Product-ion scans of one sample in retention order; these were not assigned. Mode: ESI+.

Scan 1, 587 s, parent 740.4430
Ion m/z	RelativeIntensity (%)
740.4522	100.00
724.3004	0.64
724.2612	1.39
704.3647	0.82
673.3625	0.93
667.6619	1.03
665.2255	0.71
659.3702	1.17
657.1707	0.82
636.8260	1.00
538.0173	0.68
534.2081	1.92
525.4621	1.10
518.1284	0.85
456.0353	1.28
406.8368	0.82
389.2263	1.03
335.0337	0.71
323.3145	0.71
321.1469	0.68
265.1691	2.49
249.8977	1.00
177.1088	0.78
156.1006	0.68
155.1019	0.82
133.0881	0.89
124.0835	1.32

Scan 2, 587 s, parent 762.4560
Ion m/z	RelativeIntensity (%)
762.4658	100.00
748.1484	0.82
742.0410	0.95
724.4140	0.82
723.4205	1.09
722.2313	0.82
680.9517	3.22
679.9374	0.82
676.9807	1.41
650.3615	0.82
631.0021	0.86
620.9504	0.82
596.3163	0.82
563.0208	0.91
553.0151	2.36
531.6476	1.09
520.2281	1.09
491.9502	1.18
453.0851	0.86
442.8565	1.27
424.2653	0.82
396.2484	1.04
373.1324	1.54
352.1962	1.04
158.1014	1.27
73.0265	0.91

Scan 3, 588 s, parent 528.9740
Ion m/z	RelativeIntensity (%)
507.0771	53.05
501.3084	89.39
489.2697	42.44
488.2198	30.32
487.3388	28.81
463.2548	30.32
447.3935	36.37
447.2291	36.37
444.1467	31.83
406.2356	39.39
402.2172	86.37
374.1788	30.32
365.2158	62.12
341.2022	28.81
285.2622	34.85
280.2052	37.88
240.1097	28.81
236.1665	100.00
233.9236	40.93
177.1160	40.93
162.0276	30.32
133.0839	28.81
83.0925	87.90

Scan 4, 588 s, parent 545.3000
Ion m/z	RelativeIntensity (%)
531.3194	73.54
530.2043	58.82
510.3938	58.82
505.2951	52.93
499.2730	52.93
484.2959	64.72
482.0517	85.28
472.2823	52.93
459.1866	52.93
419.1880	64.72
414.1641	52.93
404.9378	79.43
377.0250	64.72
361.1242	52.93
323.2635	52.93
287.1546	76.46
267.1122	52.93
235.0943	52.93
187.0710	100.00
111.9647	82.36

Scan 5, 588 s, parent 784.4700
Ion m/z	RelativeIntensity (%)
784.4722	100.00
747.3854	6.02
727.2796	4.01
721.4418	3.81
711.4037	4.62
703.9351	5.02
702.9703	14.65
695.2668	4.01
684.1479	3.61
657.9108	4.62
644.0844	8.23
626.8514	3.81
623.2553	8.03
569.2820	3.81
535.1487	5.82
529.0669	3.81
510.4683	9.44
434.1036	6.42
133.0926	9.63
123.9502	4.01

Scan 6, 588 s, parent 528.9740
Ion m/z	RelativeIntensity (%)
512.3763	34.55
512.2119	36.35
488.2397	36.35
483.2280	34.55
480.1825	50.93
466.3289	50.93
436.2254	34.55
432.3754	34.55
429.9536	41.82
417.4130	60.01
414.7047	39.99
394.7612	36.35
371.1673	34.55
365.1573	100.00
365.1428	56.35
358.1961	41.82
317.1483	34.55
291.1216	34.55
288.1475	39.99
204.1325	32.74
154.1636	72.71
133.0878	38.18

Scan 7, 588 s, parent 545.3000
Ion m/z	RelativeIntensity (%)
528.2496	65.11
525.4194	60.48
486.2973	62.80
455.2551	41.87
449.2521	44.18
445.1807	53.51
431.3591	48.84
426.9102	41.87
420.1383	44.18
417.1322	60.48
406.4365	41.87
357.1754	100.00
296.1803	74.40
273.2138	55.82
233.1586	48.84
212.0391	88.36
164.0784	44.18
118.0810	46.53

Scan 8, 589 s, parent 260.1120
Ion m/z	RelativeIntensity (%)
245.1263	100.00
245.1066	25.08
242.1893	26.40
231.1168	23.76
219.1145	29.06
216.1682	25.08
201.1207	31.70
163.1108	40.93
160.0740	48.86
159.0291	34.34
141.0937	25.08
140.9090	46.21
136.9376	48.86
136.9230	47.52
129.9842	25.08
118.9269	46.21
118.9190	54.14
116.0571	23.76
105.0710	62.04
96.0924	27.72
82.0757	33.01
79.0518	31.70
77.0404	23.76

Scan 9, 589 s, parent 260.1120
Ion m/z	RelativeIntensity (%)
246.1421	14.11
246.1266	25.87
245.1315	40.75
245.1178	100.00
244.1303	19.59
233.0820	24.30
232.1172	14.11
218.1025	14.11
216.1018	16.46
204.0979	17.25
201.0441	28.99
198.1262	14.11
191.0881	14.11
189.0844	29.79
179.0984	25.87
161.1296	15.68
161.0981	14.11
143.0396	14.90
136.9325	14.90
136.9256	34.50
135.0674	14.11
130.0504	17.25
119.0929	19.59

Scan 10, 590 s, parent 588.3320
Ion m/z	RelativeIntensity (%)
567.7898	26.31
552.3759	31.57
549.2256	27.63
541.3408	52.63
532.2092	28.94
500.9699	28.94
488.7058	100.00
472.1472	27.63
442.0970	28.94
419.2773	27.63
399.1734	23.69
379.2556	30.26
311.2173	26.31
211.1498	25.00
211.0616	23.69
193.0547	96.03
136.0783	27.63
113.0615	32.89

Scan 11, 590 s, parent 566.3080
Ion m/z	RelativeIntensity (%)
559.2346	35.61
546.8348	47.45
541.2157	32.20
523.2449	33.90
477.0367	39.00
397.1397	45.77
383.8875	33.90
357.1104	33.90
355.1206	76.26
351.2044	100.00
349.2266	32.20
341.1136	30.51
322.1883	37.29
301.0774	32.20
155.0953	57.62
140.0674	39.00
101.0610	33.90
88.0786	49.16

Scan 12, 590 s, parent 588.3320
Ion m/z	RelativeIntensity (%)
570.4214	60.48
570.3139	48.86
550.3546	44.21
545.3216	46.52
542.3215	46.52
516.3363	46.52
502.2302	41.88
471.2428	46.52
466.1087	72.14
463.7307	41.88
439.9380	90.76
438.1773	41.88
421.8049	76.76
412.1038	44.21
389.2487	60.48
389.2094	48.86
372.1659	60.48
361.2878	46.52
353.0010	55.86
322.1548	55.86
319.1656	100.00
309.2122	46.52
299.1493	48.86
281.1502	58.14
228.0713	44.21
210.1152	51.19
202.1087	41.88

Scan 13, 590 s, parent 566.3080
Ion m/z	RelativeIntensity (%)
560.7047	32.00
544.3060	24.00
529.3456	24.00
486.7908	33.34
479.0534	29.33
453.1456	25.33
444.9184	24.00
443.8044	25.33
442.8048	28.00
404.3595	100.00
398.2910	30.66
395.8368	24.00
382.1977	25.33
357.1503	33.34
351.2175	28.00
350.2761	79.99
344.1308	24.00
339.2488	26.66
332.2180	28.00
329.1477	69.32
319.1870	30.66
301.0714	24.00
281.1682	28.00
279.1736	44.01
278.1845	30.66
161.0154	26.66
137.0996	26.66

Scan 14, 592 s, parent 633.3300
Ion m/z	RelativeIntensity (%)
595.2877	46.50
552.4806	55.82
551.2960	44.18
537.2833	41.86
526.7536	100.00
516.0176	44.18
502.1561	79.04
464.0832	41.86
399.1778	48.84
377.0130	41.86
372.1706	86.05
369.0163	58.14
353.1842	46.50
350.1286	46.50
322.1643	48.84
321.2567	44.18
294.1921	48.84
264.1043	41.86
210.9872	51.16
133.0991	46.50
120.9457	67.46
80.9466	44.18

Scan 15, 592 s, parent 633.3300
Ion m/z	RelativeIntensity (%)
633.3364	100.00
616.4579	2.08
574.3158	2.19
573.1349	2.19
555.6358	2.77
544.7730	2.77
536.2579	5.42
528.9158	2.19
526.1038	3.58
498.8096	2.54
470.2921	2.42
453.3867	3.12
372.1530	2.31
367.1703	5.88
339.1667	2.08
336.2383	3.46
304.8629	2.65
249.8991	3.58
147.1229	2.19

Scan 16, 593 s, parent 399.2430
Ion m/z	RelativeIntensity (%)
358.2341	58.49
328.2677	41.51
313.3308	47.17
299.1263	41.51
267.1527	45.29
258.1258	75.46
257.1475	56.59
249.1776	52.83
243.0957	45.29
240.0113	39.63
239.1531	35.85
230.0209	33.98
219.8331	54.73
211.0973	33.98
195.0739	100.00
194.1639	58.49
177.0169	39.63
166.1276	49.05
80.9520	83.02

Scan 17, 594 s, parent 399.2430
Ion m/z	RelativeIntensity (%)
359.2211	50.15
359.2056	68.23
359.1587	48.15
359.1308	36.12
358.2376	40.14
358.2105	50.15
333.1986	48.15
295.2048	36.12
283.2337	42.13
280.1478	36.12
255.1287	52.15
249.1092	40.14
245.1501	36.12
213.0347	40.14
211.1045	48.15
203.9068	40.14
183.0637	38.11
179.0936	38.11
166.0576	36.12
155.0683	58.17
149.1283	42.13
139.1171	82.25
121.0303	58.17
113.0811	58.17
103.0473	56.20
95.0891	100.00
90.9781	40.14
69.0248	50.15

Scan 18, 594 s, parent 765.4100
Ion m/z	RelativeIntensity (%)
765.4179	100.00
728.8597	0.62
725.9656	0.59
719.1351	0.71
717.5226	0.59
684.9353	0.96
638.9924	0.68
636.3393	0.56
619.7531	1.15
603.9921	0.77
514.0476	0.65
431.8543	0.77
405.0611	0.59
390.1020	0.65
351.2557	0.65
240.8647	0.59
193.0910	0.59
126.0763	0.87

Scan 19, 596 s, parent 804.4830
Ion m/z	RelativeIntensity (%)
804.4855	100.00
788.4756	23.86
787.4639	29.91
772.2426	6.62
722.9589	6.04
721.9675	15.25
703.4254	6.90
684.4068	12.94
670.8157	27.91
600.5829	8.05
387.2391	8.63
373.2410	10.64
373.2097	13.61
321.1812	5.75
269.1691	7.76
265.1663	16.97
251.1512	10.35
225.1352	6.62
221.1538	7.76
212.8433	6.90
177.1173	9.49
149.0941	6.90
149.0675	6.04
133.0874	30.03
133.0796	6.92
131.0722	5.75
89.0651	9.49
89.0555	6.04

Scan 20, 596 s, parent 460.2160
Ion m/z	RelativeIntensity (%)
435.2258	30.02
435.2053	34.29
425.2782	27.16
419.2138	28.59
419.1782	51.45
402.3704	34.29
401.2182	34.29
384.0437	32.86
345.2450	25.73
319.1832	25.73
318.1508	38.58
317.2111	100.00
273.1084	25.73
256.9659	32.86
254.2562	25.73
210.1343	27.16
189.9716	25.73
135.0785	32.86
133.0234	61.44
105.0695	35.72
86.1022	65.71

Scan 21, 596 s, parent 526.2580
Ion m/z	RelativeIntensity (%)
509.3368	51.73
508.3948	39.65
495.3983	41.39
485.3492	43.12
484.4025	84.51
474.2630	67.22
467.2568	50.00
467.2295	32.78
453.8457	36.21
445.7791	31.04
431.3039	75.90
428.7141	36.21
427.2791	31.04
427.0600	77.57
364.3257	36.21
361.1772	36.21
360.2893	70.69
357.2010	44.83
328.7107	31.04
328.2014	31.04
311.1874	31.04
297.1999	50.00
268.1608	31.04
231.0968	100.00
170.0964	36.21
134.1034	63.82
123.0388	31.04
117.9602	50.00

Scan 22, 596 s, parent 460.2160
Ion m/z	RelativeIntensity (%)
419.2197	84.48
398.2768	80.03
378.1837	100.00
378.1486	42.24
363.1459	44.47
357.0164	73.35
347.1641	44.47
341.1237	40.01
334.1552	51.11
326.8931	40.01
277.1395	44.47
269.1913	42.24
267.1843	57.79
263.1990	44.47
232.2118	55.57
227.1223	53.34
200.0951	40.01
163.1266	40.01
163.0891	51.11
133.0806	40.01
119.0893	73.35
106.0724	53.34
58.9553	40.01

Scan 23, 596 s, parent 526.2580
Ion m/z	RelativeIntensity (%)
483.3680	31.57
481.3018	34.21
467.2536	42.09
429.8007	26.31
403.7238	30.25
393.1646	26.31
361.1875	25.00
353.1837	100.00
352.9778	31.57
352.3428	39.48
338.8484	44.74
327.1118	32.89
324.1480	27.63
310.0348	30.25
247.1330	32.89
242.8788	34.21
237.1481	26.31
234.1569	81.55
227.1931	28.95
227.1175	26.31
207.1027	28.95
184.1685	26.31
153.0237	44.74
134.0940	26.31
125.0581	47.36
112.0491	25.00
105.0696	26.31
79.0591	31.57

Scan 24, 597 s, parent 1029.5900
Ion m/z	RelativeIntensity (%)
1029.5792	100.00
984.1833	2.03
906.9312	2.13
772.1224	15.26
765.0954	3.20
729.1355	3.09
608.3132	2.03
587.2693	2.78

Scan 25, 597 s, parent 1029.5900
Ion m/z	RelativeIntensity (%)
1029.5859	100.00
1010.3634	2.44
947.9730	2.57
947.8864	2.70
945.7696	2.57
735.5736	3.08
682.0652	2.31
663.0947	2.82
615.3386	3.21
383.2700	4.11
367.2982	2.95
301.9240	2.31

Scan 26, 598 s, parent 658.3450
Ion m/z	RelativeIntensity (%)
633.3436	26.82
623.1763	32.93
616.3155	21.95
601.1332	28.05
600.8027	23.18
599.2656	25.61
592.7854	23.18
571.2964	21.95
552.0071	23.18
534.2656	34.14
493.0140	29.26
463.1785	23.18
435.2231	24.39
407.3291	25.61
383.6964	100.00
363.2265	21.95
361.1858	51.23
349.1031	54.88
217.1256	32.93
131.0687	25.61
89.0561	29.26

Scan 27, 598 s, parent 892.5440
Ion m/z	RelativeIntensity (%)
892.5427	100.00
876.5226	11.90
876.4904	5.00
875.5425	8.42
875.5074	10.53
869.4341	3.81
852.0384	3.29
772.4579	5.00
722.9743	3.95
620.1511	3.29
594.3515	3.68
593.3559	3.16
489.2877	3.16
479.1555	3.55
446.2650	5.53
397.2426	4.34
374.2185	6.05
353.2334	3.42
339.2074	6.84
309.2121	13.55
309.1967	8.03
226.2103	3.16
225.1267	12.37
223.1228	3.81
221.1383	9.37
177.1162	5.26
177.1080	3.42
133.0906	7.24

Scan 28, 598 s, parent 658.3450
Ion m/z	RelativeIntensity (%)
658.3508	100.00
629.6259	2.87
617.3158	2.55
613.4230	2.55
576.3763	3.82
557.9403	2.12
551.0380	2.55
534.8677	3.29
530.8924	2.44
530.0061	2.76
464.2107	2.33
450.9668	3.82
444.7412	2.33
444.0092	2.76
419.9073	3.08
404.0872	2.76
391.3876	3.29
381.1856	2.12
378.8194	2.12
372.1656	4.14
345.9041	2.55
340.1629	4.99
298.8681	2.55
243.1000	2.55
147.0799	2.23
133.0878	6.47
105.0761	5.20
105.0679	2.23

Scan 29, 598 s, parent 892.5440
Ion m/z	RelativeIntensity (%)
892.5457	100.00
877.5051	3.41
876.5850	4.37
876.5296	7.86
876.5005	7.19
875.5223	17.55
771.4704	3.05
771.4421	5.51
567.3386	3.06
513.1039	2.88
417.2411	4.98
375.2364	5.15
373.2203	10.30
356.2235	2.62
353.2263	3.52
353.2104	8.73
309.1932	3.32
279.1697	5.41
269.1573	5.41
267.1932	3.23
265.1630	2.53
251.1468	3.32
225.1281	4.98
177.1162	3.84
177.1080	3.57
133.0870	9.08
131.0784	3.32
89.0585	4.02

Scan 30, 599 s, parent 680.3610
Ion m/z	RelativeIntensity (%)
680.3667	100.00
678.4518	2.10
642.4707	2.10
636.8416	1.58
631.3915	1.75
626.3045	1.58
610.7328	2.37
574.8214	1.84
511.1525	1.58
507.2633	3.07
505.7712	2.01
492.6661	2.19
488.0755	2.19
481.2180	1.84
480.9973	2.80
435.2600	1.66
430.1273	1.66
381.1384	1.66
372.0807	1.84
365.1959	1.66
358.1706	1.75
303.9522	2.10
227.1389	5.26
178.1107	1.75
177.1191	2.63
139.9143	2.10
126.9832	2.01

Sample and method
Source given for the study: cover crops
Preparation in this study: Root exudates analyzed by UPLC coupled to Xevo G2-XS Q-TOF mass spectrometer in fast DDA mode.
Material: root exudate
Data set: CoverCrop RootExudates LCMS/MS DDA
